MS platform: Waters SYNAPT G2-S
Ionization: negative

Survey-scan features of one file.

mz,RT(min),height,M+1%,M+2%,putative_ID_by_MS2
183.103,3.68,3.5e3,-,-,
273.006,3.68,2.6e3,-,-,
245.138,3.68,2.5e3,-,-,
443.190,3.68,2.4e3,-,-,
251.129,3.68,1.7e3,-,-,
243.123,3.74,1.3e4,-,-,
207.063,3.74,7.6e3,-,-,
265.105,3.74,4.7e3,-,-,
333.064,3.74,1.6e3,-,-,
343.139,3.82,9.4e3,20,-,
362.153,3.82,7.1e3,23,-,
333.155,3.82,2.4e3,-,-,
171.103,3.82,2.2e3,-,-,
394.095,3.82,2.0e3,25,-,
253.106,3.82,1.8e3,-,-,
385.168,3.88,5.1e4,21,6,
383.170,3.88,1.2e4,-,-,
193.035,3.88,6.5e3,-,-,
447.222,3.88,3.7e3,38,-,
193.051,3.88,2.3e3,-,-,
245.093,3.93,1.2e5,-,-,
459.149,3.93,3.2e4,19,4,
481.131,3.93,1.1e4,25,-,
283.118,3.93,6.7e3,-,-,
397.149,3.93,5.9e3,-,-,
239.129,3.93,3.1e3,-,-,
445.206,3.93,2.4e3,33,-,
229.144,3.93,1.9e3,-,-,
335.134,3.93,1.9e3,-,-,
305.100,3.93,1.8e3,-,-,
247.097,3.93,1.7e3,-,-,
457.133,4.01,6.4e3,-,-,
449.201,4.01,5.1e3,-,-,
473.128,4.01,2.7e3,20,-,
479.115,4.01,2.7e3,-,-,
471.182,4.01,1.8e3,-,-,
359.133,4.07,2.4e4,18,-,
183.102,4.07,1.9e4,-,-,
175.024,4.07,1.4e4,7,-,
427.120,4.07,1.0e4,-,-,
363.164,4.07,5.8e3,-,-,
137.061,4.07,2.9e3,-,-,
495.108,4.07,2.1e3,-,-,
245.139,4.15,2.4e3,-,-,
287.149,4.15,2.2e3,-,-,
373.149,4.15,2.0e3,-,-,
447.091,4.21,1.1e4,-,-,
383.170,4.21,6.5e3,-,-,
394.095,4.21,6.0e3,-,-,
241.108,4.21,4.7e3,-,-,
343.139,4.21,3.1e3,-,-,
540.209,4.21,3.1e3,-,-,
447.187,4.29,6.1e3,-,-,
375.166,4.29,3.1e3,-,-,
532.147,4.29,3.1e3,-,-,
397.150,4.29,2.7e3,-,-,
179.071,4.29,2.4e3,-,-,
469.169,4.29,2.2e3,-,-,
263.090,4.29,2.1e3,-,-,
187.098,4.34,9.6e4,-,-,
209.080,4.34,4.5e4,11,-,C9H14NaO4-
396.112,4.34,2.0e4,20,-,
125.098,4.34,1.8e4,-,-,
259.028,4.34,1.8e4,-,-,C10H11O6S-
277.067,4.34,6.4e3,-,-,
507.148,4.34,6.4e3,-,-,
169.087,4.34,2.2e3,-,-,
345.156,4.40,2.3e5,15,2,
413.142,4.40,2.0e4,17,-,
411.129,4.40,5.2e3,21,-,
427.197,4.40,4.1e3,-,-,
433.208,4.40,3.0e3,24,-,
433.111,4.40,1.7e3,-,-,
385.186,4.48,4.2e3,-,-,
153.092,4.48,3.7e3,-,-,
219.064,4.48,3.2e3,-,-,
387.185,4.48,1.8e3,-,-,
243.124,4.54,1.1e4,-,-,
265.106,4.54,4.7e3,-,-,
373.149,4.54,3.7e3,-,-,
359.134,4.54,2.2e3,-,-,
225.113,4.54,2.0e3,-,-,
269.151,4.62,6.8e5,11,1,
337.138,4.62,2.6e4,-,-,C14H22N2NaO6-
145.062,4.62,1.2e4,-,-,
361.150,4.62,8.9e3,-,-,
385.168,4.62,3.4e3,-,-,
405.124,4.62,3.0e3,-,-,
399.107,4.62,2.8e3,-,-,
389.145,4.62,2.5e3,-,-,
327.109,4.62,1.8e3,-,-,
345.155,4.68,3.0e6,15,2,
691.316,4.68,6.3e5,-,-,
713.297,4.68,2.2e5,30,7,
405.175,4.68,6.8e4,-,-,
693.322,4.68,4.2e4,-,-,
201.022,4.68,1.4e4,-,-,
285.133,4.68,4.5e3,-,-,
444.070,4.68,3.9e3,-,-,
411.202,4.68,3.5e3,-,-,
327.144,4.68,3.4e3,-,-,
275.005,4.68,2.6e3,-,-,
227.128,4.68,2.3e3,-,-,
273.043,4.76,1.4e4,-,-,
383.152,4.76,6.6e3,27,34,
217.017,4.76,2.8e3,-,-,
137.024,4.81,8.7e3,-,-,
203.129,4.81,8.5e3,-,-,
427.157,4.81,6.4e3,23,-,
273.169,4.81,4.4e3,-,-,
185.118,4.81,3.0e3,-,-,
361.185,4.81,2.5e3,-,-,
372.111,4.81,2.5e3,-,-,
383.133,4.81,1.8e3,-,-,
389.089,4.87,7.1e4,-,-,
429.194,4.87,1.0e4,-,-,
231.123,4.87,3.9e3,-,-,
363.164,4.87,2.8e3,-,-,
345.155,5.01,9.6e5,13,2,
413.141,5.01,6.0e4,19,3,
398.126,5.01,2.2e4,22,-,
481.128,5.01,6.9e3,24,-,
381.137,5.01,5.7e3,-,-,
444.071,5.01,5.2e3,-,-,
429.110,5.01,4.8e3,-,-,
339.072,5.01,4.3e3,-,-,
433.207,5.01,3.0e3,-,-,
549.116,5.01,2.8e3,-,-,
383.170,5.01,2.7e3,-,-,
263.005,5.09,2.7e3,-,-,
283.118,5.09,2.1e3,-,-,
229.017,5.15,1.2e4,-,-,
513.232,5.15,6.7e3,25,-,
425.180,5.15,3.1e3,-,-,
149.061,5.15,2.1e3,-,-,
477.210,5.15,1.9e3,-,-,
243.124,5.23,7.2e4,11,-,C12H19O5-
265.106,5.23,3.5e4,10,-,
272.096,5.23,1.2e4,17,-,
333.093,5.23,3.3e3,-,-,
345.155,5.28,1.2e5,15,3,
413.142,5.28,1.3e4,22,-,
273.171,5.28,1.0e4,20,-,
455.154,5.28,8.0e3,-,-,
360.239,5.28,4.0e3,-,-,
199.098,5.28,3.9e3,-,-,
396.111,5.28,2.8e3,28,-,
481.130,5.28,2.6e3,-,-,
433.206,5.28,1.9e3,-,-,
431.190,5.28,1.8e3,-,-,
342.101,5.34,1.2e4,-,-,
387.200,5.34,2.9e3,-,-,
245.012,5.34,2.6e3,-,-,
413.216,5.34,2.0e3,-,-,
477.103,5.42,2.3e4,24,-,
499.085,5.42,9.0e3,26,-,
407.191,5.42,4.6e3,-,-,
385.185,5.48,6.6e3,19,-,
274.111,5.48,5.1e3,-,-,
174.956,5.48,4.3e3,-,-,
145.931,5.48,1.9e3,-,-,
503.155,5.48,1.6e3,-,-,
405.175,5.56,5.1e3,-,-,
112.986,5.56,2.1e3,-,-,
199.097,5.61,1.4e4,11,-,
221.080,5.61,8.8e3,11,-,
383.170,5.61,8.0e3,22,-,
203.128,5.61,5.6e3,-,-,
445.189,5.61,3.2e3,-,-,
185.118,5.61,2.7e3,-,-,
155.108,5.61,2.5e3,-,-,
381.119,5.61,2.1e3,-,-,
439.160,5.69,5.3e4,-,-,
461.142,5.69,1.3e4,-,-,
529.129,5.69,1.8e3,-,-,
339.108,5.75,1.5e4,-,-,
449.202,5.75,8.5e3,21,-,
407.191,5.75,8.4e3,20,82,
163.077,5.75,2.5e3,-,-,
383.135,5.75,2.0e3,-,-,
471.184,5.75,1.8e3,-,-,
213.023,5.81,1.5e4,-,-,
400.143,5.81,9.1e3,32,-,
377.181,5.81,4.2e3,25,-,
397.149,5.81,2.3e3,-,-,
385.111,5.81,1.9e3,-,-,
399.163,5.81,1.6e3,-,-,
347.171,5.89,2.6e4,-,-,
383.170,5.89,6.0e3,-,-,
317.124,5.89,5.0e3,-,-,
346.158,5.89,4.7e3,-,-,
473.238,5.89,2.9e3,-,-,
283.118,5.95,7.4e4,-,-,
239.129,5.95,1.8e4,-,-,
435.222,5.95,1.7e4,-,-,
243.124,5.95,6.1e3,-,-,
409.147,5.95,3.3e3,-,-,
287.149,5.95,3.0e3,-,-,
396.112,5.95,1.8e3,-,-,
199.098,6.02,4.4e4,-,-,
